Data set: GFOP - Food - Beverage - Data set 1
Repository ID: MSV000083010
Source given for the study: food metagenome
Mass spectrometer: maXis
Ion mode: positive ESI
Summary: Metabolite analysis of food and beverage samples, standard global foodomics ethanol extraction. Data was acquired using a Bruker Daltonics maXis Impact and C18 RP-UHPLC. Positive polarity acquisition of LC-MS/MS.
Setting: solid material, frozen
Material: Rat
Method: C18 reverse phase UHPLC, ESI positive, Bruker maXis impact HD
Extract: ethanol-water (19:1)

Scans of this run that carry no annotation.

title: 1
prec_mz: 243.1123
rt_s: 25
moz: [109.0776, 168.0828, 170.0959, 171.1010, 180.0802, 182.0785, 196.0974, 241.1541, 243.1134]
relInt: [0.03, 0.04, 1.00, 0.14, 0.06, 0.04, 0.04, 0.35, 0.06]

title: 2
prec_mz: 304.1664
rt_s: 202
moz: [159.0911, 185.1064, 223.0924, 231.1475, 232.1505, 241.0972]
relInt: [0.16, 1.00, 0.05, 0.34, 0.08, 0.17]

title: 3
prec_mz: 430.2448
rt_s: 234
moz: [81.0713, 102.0908, 115.0370, 123.1167, 159.0639, 176.0910, 216.1221, 217.1246, 242.1388]
relInt: [0.05, 0.04, 0.11, 0.12, 0.24, 0.07, 1.00, 0.20, 0.11]

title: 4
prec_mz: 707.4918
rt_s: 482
moz: [184.0726, 185.0758, 705.5296, 707.4926]
relInt: [0.25, 0.02, 0.02, 1.00]

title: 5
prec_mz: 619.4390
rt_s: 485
moz: [289.9433, 331.9529, 351.9582, 393.9700, 413.9756, 415.9727, 455.9872, 457.9830, 475.9944, 477.9887, 540.0063, 541.0088, 558.0181, 619.4396]
relInt: [0.04, 0.07, 0.06, 0.16, 0.10, 0.10, 0.12, 0.05, 0.16, 0.28, 0.73, 0.07, 0.24, 1.00]

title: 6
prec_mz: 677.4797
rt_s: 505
moz: [184.0734, 185.0778, 677.4824]
relInt: [0.20, 0.02, 1.00]

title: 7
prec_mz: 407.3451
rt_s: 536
moz: [86.0975, 124.9984, 184.0723, 185.0746, 264.2692, 265.2696, 341.1777]
relInt: [0.04, 0.11, 1.00, 0.06, 0.58, 0.13, 0.04]

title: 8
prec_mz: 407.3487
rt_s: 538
moz: [86.0968, 124.9994, 184.0731, 185.0758, 264.2676, 265.2737, 341.1787]
relInt: [0.12, 0.15, 1.00, 0.07, 0.47, 0.06, 0.04]

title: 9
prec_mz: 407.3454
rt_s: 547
moz: [86.0964, 104.1066, 125.0003, 184.0269, 184.0731, 185.0788, 264.2686, 265.2737]
relInt: [0.05, 0.02, 0.12, 0.02, 1.00, 0.05, 0.52, 0.16]

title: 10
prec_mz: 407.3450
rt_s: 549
moz: [82.0644, 86.0960, 125.0000, 184.0732, 185.0765, 264.2682, 265.2716]
relInt: [0.02, 0.05, 0.11, 1.00, 0.06, 0.57, 0.11]

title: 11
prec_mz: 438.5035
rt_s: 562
moz: [93.0732, 184.0735, 185.0800, 264.2709, 265.2704, 393.3173, 438.5024]
relInt: [0.04, 0.20, 0.04, 0.05, 0.03, 0.03, 1.00]

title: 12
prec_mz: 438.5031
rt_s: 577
moz: [124.9989, 184.0715, 264.2714, 270.3144, 438.5033]
relInt: [0.02, 0.12, 0.03, 0.02, 1.00]
